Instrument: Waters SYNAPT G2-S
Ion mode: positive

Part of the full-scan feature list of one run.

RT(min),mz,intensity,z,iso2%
12.09,423.254,3.0e2,-,-
12.12,304.192,2.4e2,-,-
12.12,260.165,3.7e2,2,-
12.12,325.199,2.5e2,-,-
12.12,279.096,2.5e2,-,-
12.12,397.286,2.5e2,-,-
12.13,352.198,3.5e2,-,-
12.13,279.092,2.4e2,-,-
12.14,237.635,2.6e2,-,-
12.15,448.247,3.4e2,-,-
12.15,303.071,2.7e2,-,-
12.16,237.639,3.1e2,-,-
12.16,408.221,2.7e2,-,-
12.16,325.195,2.6e2,2,-
12.16,255.172,2.5e2,-,-
12.16,507.322,2.5e2,-,-
12.16,450.232,2.3e2,-,-
12.18,389.212,3.3e2,-,-
12.18,148.013,2.8e2,-,-
12.18,279.094,2.5e2,-,-
12.18,317.199,2.4e2,-,-
12.19,254.165,4.2e2,-,-
12.19,325.197,2.8e2,-,-
12.20,434.242,3.5e2,-,-
12.20,464.246,3.2e2,-,-
12.20,397.282,3.1e2,1,-
12.20,489.275,2.9e2,-,-
12.22,408.217,2.4e2,-,-
12.24,213.161,3.7e2,-,-
12.24,237.637,2.7e2,-,-
12.25,464.254,3.1e2,-,-
12.25,408.222,3.1e2,-,-
12.26,418.238,3.8e2,-,-
12.26,423.253,3.0e2,-,-
12.28,478.269,3.9e2,-,-
12.28,231.636,4.2e2,-,-
12.28,168.102,2.5e2,-,-
12.28,325.196,2.7e2,-,-
12.29,69.034,2.9e2,-,-
12.29,270.220,2.4e2,-,-
